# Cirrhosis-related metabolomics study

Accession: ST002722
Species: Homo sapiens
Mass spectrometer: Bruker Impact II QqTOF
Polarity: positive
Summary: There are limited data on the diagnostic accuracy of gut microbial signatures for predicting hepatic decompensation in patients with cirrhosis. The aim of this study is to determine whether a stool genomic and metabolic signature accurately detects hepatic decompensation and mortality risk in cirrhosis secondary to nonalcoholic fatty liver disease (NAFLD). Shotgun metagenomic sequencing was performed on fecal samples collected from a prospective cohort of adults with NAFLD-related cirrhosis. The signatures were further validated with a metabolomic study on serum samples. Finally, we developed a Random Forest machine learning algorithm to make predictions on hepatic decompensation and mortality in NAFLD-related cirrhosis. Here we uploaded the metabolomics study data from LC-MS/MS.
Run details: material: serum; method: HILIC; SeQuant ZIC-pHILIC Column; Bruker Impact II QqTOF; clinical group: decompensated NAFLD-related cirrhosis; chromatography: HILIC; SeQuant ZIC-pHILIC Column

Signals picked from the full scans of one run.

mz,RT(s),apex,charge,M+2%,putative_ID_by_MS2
918.0138,1051,8.3e3,2,-,
884.5230,1051,7.5e3,1,-,
925.5244,1051,6.6e3,2,-,
959.0181,1051,6.2e3,1,-,
877.5147,1051,4.7e3,1,-,
959.5179,1051,3.5e3,1,-,
351.0010,1054,1.3e5,1,2,
843.0194,1054,6.5e4,1,5,
254.9823,1054,3.7e4,1,-,
582.9947,1054,2.2e4,1,7,
884.0211,1054,1.6e4,1,-,
679.5156,1054,8.1e3,1,-,
1000.0185,1054,5.4e3,1,-,
672.5091,1054,3.1e3,2,-,
418.9886,1057,2.1e4,-,-,
713.0075,1057,1.1e4,2,-,
843.5217,1057,9.6e3,2,-,
597.5128,1057,3.5e3,-,-,
105.9957,1061,2.0e4,-,-,
911.0059,1061,7.0e3,1,12,
90.9765,1061,6.4e3,-,-,
666.0008,1061,3.5e3,1,-,
952.0089,1061,3.0e3,1,-,
829.0038,1064,1.5e4,1,8,
123.0026,1066,5.4e3,-,-,
501.9956,1066,4.5e3,-,-,
106.9966,1069,4.0e3,-,-,
776.9905,1081,5.9e3,1,-,
858.9938,1081,4.2e3,1,-,
284.9718,1084,4.5e4,1,10,
202.9688,1084,3.7e4,1,9,
448.9783,1084,2.6e4,1,11,
530.9815,1084,2.6e4,1,11,
612.9843,1084,1.7e4,1,12,
366.9750,1084,1.2e4,1,10,
694.9869,1084,9.6e3,1,-,
762.9737,1084,4.5e3,-,-,
844.9792,1084,3.3e3,1,-,
120.9661,1087,4.7e4,1,9,
546.9554,1087,1.2e4,1,18,
516.9657,1087,8.9e3,1,14,
598.9693,1087,6.6e3,1,15,
680.9730,1087,5.6e3,1,-,
696.9478,1087,3.4e3,-,-,
778.9489,1087,2.8e3,-,-,
464.9520,1090,1.0e4,1,20,
270.9560,1090,7.1e3,1,10,
628.9586,1090,6.7e3,1,20,
434.9629,1090,6.4e3,1,12,
710.9607,1090,4.0e3,-,-,
792.9649,1090,2.7e3,-,-,
532.9397,1093,6.7e3,1,17,
450.9367,1093,4.8e3,1,16,
382.9491,1093,4.8e3,1,22,
614.9425,1093,4.0e3,1,-,
644.9322,1093,3.0e3,1,-,
300.9455,1096,1.3e4,1,15,
218.9427,1096,1.3e4,1,18,
562.9285,1096,4.3e3,-,-,
480.9262,1096,3.9e3,-,-,
630.9168,1096,2.9e3,-,-,
286.9302,1099,4.5e3,-,-,
548.9140,1099,3.5e3,1,28,
136.9398,1102,6.2e4,1,13,
466.9108,1102,2.7e3,-,-,
316.9197,1104,4.3e3,-,-,
234.9165,1104,3.1e3,-,-,
302.9041,1104,2.6e3,-,-,
122.9243,1110,6.7e3,-,-,
118.0862,1151,3.9e3,-,-,
83.0214,1383,6.8e3,-,-,
250.1772,1667,3.6e3,-,-,
228.1952,1673,1.1e4,-,-,C13H26NO2+
73.0648,1759,3.0e3,-,-,
272.9691,1797,2.8e3,-,-,
